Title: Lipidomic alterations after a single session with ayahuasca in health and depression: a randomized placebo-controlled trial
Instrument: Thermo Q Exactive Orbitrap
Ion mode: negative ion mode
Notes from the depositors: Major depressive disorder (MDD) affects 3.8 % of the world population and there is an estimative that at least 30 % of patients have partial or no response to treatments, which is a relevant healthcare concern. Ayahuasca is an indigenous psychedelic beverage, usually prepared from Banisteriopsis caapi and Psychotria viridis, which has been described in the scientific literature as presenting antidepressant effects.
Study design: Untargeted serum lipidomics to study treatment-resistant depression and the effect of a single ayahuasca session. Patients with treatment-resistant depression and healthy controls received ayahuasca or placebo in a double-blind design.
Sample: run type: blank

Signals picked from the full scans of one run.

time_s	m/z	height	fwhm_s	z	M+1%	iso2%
763	172.1061	1.9e5	7	-	-	-
763	501.2706	1.8e5	6	-	-	-
764	381.1684	3.6e5	67	-	-	-
764	482.2241	3.4e5	18	-	-	-
764	339.1212	2.8e5	4	-	-	-
764	323.2207	2.5e5	10	-	-	-
764	247.1186	2.4e5	6	-	-	-
764	204.0263	1.8e5	6	-	-	-
765	438.1985	2.3e5	5	-	-	-
765	397.1618	4.1e5	46	-	-	-
765	536.2712	3.0e5	17	-	-	-
765	172.1423	2.9e5	9	-	-	-
765	257.1760	2.7e5	33	-	-	-
765	409.4049	2.6e5	10	-	-	-
765	286.0031	2.3e5	27	-	-	-
765	492.2085	2.3e5	6	-	-	-
765	368.2416	2.2e5	7	-	-	-
765	343.1400	2.2e5	7	-	-	-
765	501.3066	2.0e5	9	-	-	-
766	450.1981	3.8e5	102	-	-	-
766	494.2242	3.8e5	56	-	-	-
766	478.2291	3.7e5	27	-	-	-
766	321.1111	3.4e5	29	-	-	-
766	425.1947	3.3e5	23	-	-	-
766	419.2286	3.0e5	10	-	-	-
766	360.0168	3.0e5	47	-	-	-
766	508.2394	3.0e5	20	-	-	-
766	406.1718	2.8e5	7	-	-	-
766	156.9907	2.6e5	9	-	-	-
766	325.1060	2.6e5	19	-	-	-
766	434.2031	2.5e5	24	-	-	-
766	395.1660	2.3e5	11	-	-	-
766	359.2439	2.3e5	10	-	-	-
766	186.0310	2.2e5	7	-	-	-
766	369.2643	2.2e5	5	-	-	-
766	406.2709	2.1e5	7	-	-	-
766	408.1509	2.0e5	6	-	-	-
767	313.1749	4.2e5	95	-	-	-
767	127.0764	3.8e5	78	-	-	-
767	392.1564	3.2e5	35	-	-	-
